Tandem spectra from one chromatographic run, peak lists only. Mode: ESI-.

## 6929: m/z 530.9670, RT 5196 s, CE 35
mz,intensity
513.390,58
495.290,35
494.262,22
487.281,30
471.423,25
446.972,27
439.401,21
435.313,19
331.170,100
281.125,24

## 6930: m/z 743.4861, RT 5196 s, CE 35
mz,intensity
725.050,3
701.933,4
701.068,5
698.961,4
681.031,100
509.308,20
508.330,32
507.383,27
256.144,4

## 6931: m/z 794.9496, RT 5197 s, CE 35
mz,intensity
777.227,3
774.896,4
748.560,24
730.979,100

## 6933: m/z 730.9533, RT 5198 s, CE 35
mz,intensity
712.611,54
710.984,65
597.080,25
594.460,30
573.774,24
543.277,23
530.901,21
421.032,100
319.290,35
281.074,46

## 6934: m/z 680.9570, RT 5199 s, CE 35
mz,intensity
663.143,100
662.346,88
634.411,77
556.144,57
532.771,92
431.139,96
423.251,52
408.250,47
380.946,60
281.137,93

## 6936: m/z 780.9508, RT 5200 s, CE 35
mz,intensity
762.450,100
761.033,24
751.289,34
744.454,30
734.685,26
713.057,37
542.111,22
495.486,24
481.082,21
435.343,24

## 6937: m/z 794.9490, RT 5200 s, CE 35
mz,intensity
776.677,4
750.858,3
748.570,79
731.041,100
537.356,7
464.221,3

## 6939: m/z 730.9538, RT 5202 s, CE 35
mz,intensity
729.433,85
710.854,70
694.539,45
684.794,76
684.115,100
601.815,59
481.104,59
331.137,77
318.914,62
281.180,55

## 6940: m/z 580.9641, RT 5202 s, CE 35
mz,intensity
563.496,100
562.588,58
561.017,39
537.418,34
536.550,33
521.580,47
492.448,30
381.129,93
331.045,58
281.136,58

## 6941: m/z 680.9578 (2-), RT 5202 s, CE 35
mz,intensity
663.337,100
662.465,45
661.106,48
637.343,40
617.793,44
613.036,31
480.944,44
423.431,30
357.192,33
280.966,42

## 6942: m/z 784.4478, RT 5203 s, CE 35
mz,intensity
776.099,8
767.117,13
765.094,6
749.443,23
739.684,5
739.065,5
723.267,6
709.801,8
455.163,73
454.121,100

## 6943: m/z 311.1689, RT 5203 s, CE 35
mz,intensity
293.157,71
283.198,8
267.192,29
249.262,16
247.247,8
243.274,6
198.199,7
197.092,6
184.026,80
182.951,100

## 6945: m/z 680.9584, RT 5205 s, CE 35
mz,intensity
662.557,100
636.462,46
615.180,52
549.302,42
540.417,69
437.305,44
431.127,67
381.068,61
281.026,75
255.157,44

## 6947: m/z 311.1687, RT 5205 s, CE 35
mz,intensity
293.323,63
283.277,4
267.200,23
253.302,3
249.266,4
247.216,8
239.160,6
184.065,60
183.004,100
170.038,4

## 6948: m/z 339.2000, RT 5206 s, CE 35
mz,intensity
323.256,5
321.258,54
295.250,33
293.300,5
277.265,3
212.039,4
196.939,8
184.131,11
182.950,100
170.084,5

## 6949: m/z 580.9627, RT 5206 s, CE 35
mz,intensity
563.378,94
562.306,37
537.149,78
535.344,55
533.991,29
518.717,30
467.889,40
381.100,46
331.025,100
281.209,32

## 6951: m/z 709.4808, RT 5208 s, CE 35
mz,intensity
448.433,5
447.299,11
280.247,29
279.240,100

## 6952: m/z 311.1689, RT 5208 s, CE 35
mz,intensity
295.031,5
293.152,63
266.760,12
265.246,7
249.158,12
239.266,10
184.035,82
183.004,100
170.142,5
155.171,3

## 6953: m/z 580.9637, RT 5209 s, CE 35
mz,intensity
570.513,47
563.539,56
562.319,53
553.215,73
534.381,35
519.573,47
430.883,39
381.006,57
331.151,100
277.195,35

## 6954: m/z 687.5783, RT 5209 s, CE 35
mz,intensity
677.058,4
669.302,5
667.003,6
652.007,7
643.497,10
641.644,100
583.383,6
573.428,6
514.822,4
363.942,4

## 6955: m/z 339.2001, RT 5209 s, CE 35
mz,intensity
323.312,5
321.284,53
295.272,26
275.267,5
271.215,5
239.260,5
212.071,8
196.977,7
184.020,13
182.928,100

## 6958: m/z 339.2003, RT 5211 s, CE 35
mz,intensity
323.310,12
321.317,43
311.120,5
295.294,20
271.179,6
253.149,6
238.850,5
183.968,17
183.053,100
170.103,5

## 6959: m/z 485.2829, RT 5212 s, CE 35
mz,intensity
470.354,52
469.349,100
439.213,9
430.277,8
429.414,27
428.479,24
427.291,7
422.486,12
421.404,42
280.175,38

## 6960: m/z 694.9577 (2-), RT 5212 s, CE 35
mz,intensity
676.420,7
674.988,4
648.831,3
631.043,100
279.402,3

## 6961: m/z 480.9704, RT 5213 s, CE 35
mz,intensity
464.307,20
463.356,100
437.325,71
436.688,39
435.073,60
417.165,23
406.782,24
331.026,47
280.867,37
255.305,61

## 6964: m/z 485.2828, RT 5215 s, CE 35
mz,intensity
471.384,14
470.316,42
469.340,100
467.429,24
455.136,14
441.389,15
429.328,31
428.294,18
421.318,36
280.204,53

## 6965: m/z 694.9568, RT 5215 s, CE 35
mz,intensity
676.084,3
650.826,5
630.958,100

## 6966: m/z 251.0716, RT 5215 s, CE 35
mz,intensity
233.165,100
225.129,14
223.272,37
209.161,48
207.758,21
206.166,23
203.235,21
201.093,11
194.939,15
96.873,13

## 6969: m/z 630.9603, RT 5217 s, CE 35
mz,intensity
613.635,39
584.273,44
571.375,41
562.661,37
431.126,34
381.170,33
369.062,33
331.143,82
319.036,45
281.014,100

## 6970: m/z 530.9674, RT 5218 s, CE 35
mz,intensity
513.061,49
512.285,100
496.275,35
487.292,50
484.044,43
440.342,33
380.666,32
331.055,86
281.053,99
269.029,47

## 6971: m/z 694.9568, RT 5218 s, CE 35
mz,intensity
677.336,5
674.968,5
631.005,100
415.359,4

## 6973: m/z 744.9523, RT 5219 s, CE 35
mz,intensity
727.084,3
725.043,4
681.098,36
509.331,8
508.315,100
507.318,65
416.357,3
279.308,10
277.292,7

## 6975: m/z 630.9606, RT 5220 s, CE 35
mz,intensity
613.522,55
612.502,87
597.301,37
585.646,32
584.380,52
481.052,57
430.934,100
381.039,71
331.009,41
281.001,69

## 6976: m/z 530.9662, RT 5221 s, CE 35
mz,intensity
513.361,56
512.465,100
487.264,88
484.991,46
483.974,57
473.140,49
471.386,39
469.397,47
434.958,46
281.100,66

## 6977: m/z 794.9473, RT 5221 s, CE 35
mz,intensity
776.341,5
774.904,9
748.429,22
731.093,100

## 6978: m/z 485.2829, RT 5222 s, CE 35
mz,intensity
470.405,57
469.387,100
467.371,19
441.473,12
430.369,13
429.500,42
428.418,15
427.436,11
421.449,64
280.189,47

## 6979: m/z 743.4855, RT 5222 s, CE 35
mz,intensity
727.668,5
726.679,3
724.967,4
701.609,3
680.989,100
509.412,28
508.365,24
507.311,16
279.283,6
277.336,6

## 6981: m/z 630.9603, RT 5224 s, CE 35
mz,intensity
612.654,63
610.937,37
566.809,33
565.024,33
522.280,34
480.826,53
430.990,100
381.174,84
331.125,78
281.053,94

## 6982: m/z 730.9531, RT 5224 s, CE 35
mz,intensity
715.654,50
713.160,100
712.358,32
686.427,31
684.156,32
646.148,33
640.319,47
581.135,29
330.935,55
269.074,36

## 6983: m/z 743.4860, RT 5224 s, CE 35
mz,intensity
726.313,7
725.188,4
681.007,100
509.461,21
508.376,38
507.242,23
413.346,5
281.310,3
278.284,5

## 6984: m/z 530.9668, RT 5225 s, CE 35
mz,intensity
513.392,71
512.193,55
507.941,93
501.148,99
487.304,67
486.351,95
485.042,48
331.091,100
281.004,47
269.005,48

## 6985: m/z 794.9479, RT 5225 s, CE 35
mz,intensity
748.433,100
730.978,100
538.582,3

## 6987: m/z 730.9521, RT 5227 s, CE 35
mz,intensity
713.543,79
712.540,60
710.848,100
685.401,59
684.362,79
581.129,56
522.566,62
431.187,67
331.042,63
280.925,84

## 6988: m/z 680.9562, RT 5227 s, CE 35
mz,intensity
663.474,74
662.830,43
645.092,38
642.315,39
637.492,100
623.354,42
620.732,45
380.995,42
281.195,37
255.193,40

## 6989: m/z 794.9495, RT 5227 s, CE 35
mz,intensity
776.439,3
774.899,4
750.876,9
748.440,43
731.030,100
464.195,4

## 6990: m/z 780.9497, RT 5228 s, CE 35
mz,intensity
762.657,100
730.570,16
705.440,25
495.403,17
449.196,23
436.347,18
431.173,18
402.888,24
341.159,23
277.266,17

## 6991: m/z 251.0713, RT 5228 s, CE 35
mz,intensity
235.059,16
232.888,69
231.108,46
223.216,62
208.943,25
208.192,36
207.134,100
167.032,16
161.965,12
137.086,14

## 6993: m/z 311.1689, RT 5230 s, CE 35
mz,intensity
293.160,69
267.251,27
253.236,4
249.231,17
239.073,5
198.022,4
196.984,5
184.996,4
184.056,94
182.972,100

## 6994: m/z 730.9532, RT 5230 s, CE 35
mz,intensity
712.409,50
704.328,46
691.088,43
687.232,47
480.912,99
465.373,85
463.406,48
381.178,100
369.090,44
331.141,50

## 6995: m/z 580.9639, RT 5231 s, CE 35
mz,intensity
563.019,91
537.451,70
536.412,48
535.246,35
534.181,78
431.051,27
381.005,35
331.052,100
319.145,23
281.063,35

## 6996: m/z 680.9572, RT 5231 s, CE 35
mz,intensity
663.325,32
662.437,72
661.001,26
648.716,36
636.305,47
634.439,100
630.315,29
535.575,25
431.158,34
381.274,27

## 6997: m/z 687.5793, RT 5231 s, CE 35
mz,intensity
670.306,10
668.950,4
666.918,10
664.628,3
643.582,8
642.573,5
641.616,100
627.210,6
624.605,6
461.173,3

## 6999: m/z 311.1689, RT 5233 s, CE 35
mz,intensity
293.336,58
292.692,14
269.222,5
253.246,7
249.178,7
239.247,6
211.153,4
197.082,8
184.032,100
182.953,94

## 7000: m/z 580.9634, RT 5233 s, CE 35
mz,intensity
563.492,100
562.528,41
537.521,23
536.487,21
535.311,49
534.175,27
477.178,25
380.898,25
330.868,20
281.071,59

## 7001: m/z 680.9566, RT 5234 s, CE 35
mz,intensity
663.831,71
662.239,51
661.127,60
636.417,71
635.393,60
603.745,51
537.438,46
481.115,100
414.368,55
281.156,79

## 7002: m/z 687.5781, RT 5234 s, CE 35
mz,intensity
669.024,7
643.734,10
642.941,7
641.740,100
627.149,7
560.669,10
559.770,5
500.913,5
369.345,5
345.183,6

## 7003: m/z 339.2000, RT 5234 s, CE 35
mz,intensity
323.343,6
321.313,54
295.156,25
293.232,5
275.218,6
253.256,5
225.078,5
184.066,18
182.986,100
169.980,8

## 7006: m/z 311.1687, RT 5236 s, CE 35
mz,intensity
293.200,54
283.330,6
267.249,14
253.246,5
249.213,13
248.230,4
243.229,5
239.172,5
184.072,77
182.988,100

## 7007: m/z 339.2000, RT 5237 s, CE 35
mz,intensity
323.347,5
321.304,53
295.328,11
275.218,8
239.065,4
212.100,4
184.004,11
182.961,100
169.940,3

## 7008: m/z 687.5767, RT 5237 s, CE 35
mz,intensity
669.439,12
651.521,4
641.737,100
627.245,8
601.286,5
587.597,5
558.890,4
503.183,4
475.196,4
405.153,4

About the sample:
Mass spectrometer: LTQ-FT (Thermo Fisher Scientific)
This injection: blank injection
Title: LC-MS analysis of parsley
Accession: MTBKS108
